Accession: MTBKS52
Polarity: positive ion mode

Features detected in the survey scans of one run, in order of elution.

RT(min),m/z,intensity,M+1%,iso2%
2.99,117.944,6.1e0,-,-
3.01,156.967,1.3e1,-,-
3.01,159.982,9.8e0,-,-
3.03,101.049,1.0e1,-,-
3.04,113.969,3.2e1,-,-
3.04,171.995,1.3e1,-,-
3.04,119.060,7.1e0,-,-
3.04,114.970,1.4e1,-,-
3.04,129.045,9.1e0,-,-
3.06,112.019,1.2e1,-,-
3.07,154.989,1.3e1,-,-
3.09,156.976,1.4e1,-,-
3.10,171.989,1.2e1,-,-
3.10,114.988,8.2e0,-,-
3.11,158.012,3.0e1,-,-
3.12,375.137,3.0e1,-,-
3.12,101.046,1.1e1,-,-
3.13,102.015,1.2e1,-,-
3.13,185.971,5.1e0,-,-
3.15,113.964,3.4e1,-,-
3.15,427.090,6.1e0,-,-
3.16,420.133,1.2e1,-,-
3.16,193.942,4.1e0,-,-
3.18,139.032,1.3e1,-,-
3.20,141.964,4.7e1,-,-
3.20,186.958,4.2e1,-,-
3.23,443.024,2.2e1,-,-
3.23,354.117,1.2e1,-,-
3.24,110.022,1.9e1,-,-
3.26,157.996,1.9e1,-,-
3.26,101.053,1.6e1,-,-
3.26,130.006,1.0e1,-,-
3.27,114.975,1.4e1,-,-
3.27,145.947,9.1e0,-,-
3.28,130.971,6.9e1,-,-
3.28,111.023,4.8e1,-,-
3.28,112.027,1.4e1,-,-
3.28,109.019,5.1e0,-,-
3.30,113.966,3.7e1,-,-
3.31,338.090,2.8e1,-,-
3.31,157.037,6.1e0,-,-
3.32,128.947,1.7e1,-,-
3.32,117.942,6.1e0,-,-
3.34,186.962,4.4e1,-,-
3.34,169.055,1.6e1,-,-
3.35,129.043,5.6e0,-,-
3.35,147.065,5.1e0,-,-
3.37,128.954,2.3e1,-,-
3.38,112.977,5.1e0,-,-
3.39,112.016,2.0e1,-,-
3.40,582.123,7.1e0,-,-
3.41,319.139,6.1e1,-,-
3.42,102.016,1.0e1,-,-
3.42,626.147,7.1e0,-,-
3.43,324.073,7.3e1,-,-
3.46,111.024,5.0e1,-,-
3.47,157.997,2.4e1,-,-
3.47,147.053,1.0e1,-,-
3.47,142.976,7.7e0,-,-
3.48,141.965,4.3e1,-,-
3.48,140.993,6.6e0,-,-
3.48,101.057,5.3e0,-,-
3.50,112.028,1.2e1,-,-
3.51,130.972,8.3e1,-,-
3.54,128.950,2.5e1,-,-
3.55,130.967,7.4e1,-,-
3.57,877.289,6.1e0,-,-
3.59,110.022,1.7e1,-,-
3.59,159.967,1.1e1,-,-
3.59,147.048,1.9e1,-,-
3.60,100.508,7.0e0,-,-
3.62,101.051,1.2e1,-,-
3.63,139.031,1.3e1,-,-
3.64,100.511,1.2e1,-,-
3.64,115.965,4.1e0,-,-
3.66,457.100,1.1e1,-,-
3.68,142.966,8.9e0,-,-
3.68,100.520,7.1e0,-,-
3.69,128.964,3.2e1,-,-
3.69,112.013,2.3e1,-,-
3.69,673.096,3.0e0,-,-
3.70,102.040,6.7e0,-,-
3.70,141.965,5.1e1,-,-
3.71,743.157,2.1e1,-,-
3.71,504.043,3.0e0,-,-
3.73,128.957,2.9e1,-,-
3.73,171.152,5.1e0,-,-
3.75,130.968,5.7e1,-,-
3.76,114.979,1.2e1,-,-
3.76,182.976,1.1e1,-,-
3.77,141.959,4.3e1,-,-
3.78,112.025,1.6e1,-,-
3.78,141.981,1.5e1,-,-
3.80,1184.262,9.6e1,-,-
3.80,597.155,8.9e1,-,-
3.80,1795.251,8.5e1,-,-
3.80,139.029,1.1e1,-,-
3.80,102.090,5.9e0,-,-
3.81,681.081,8.4e1,-,-
3.81,338.558,7.6e1,-,-
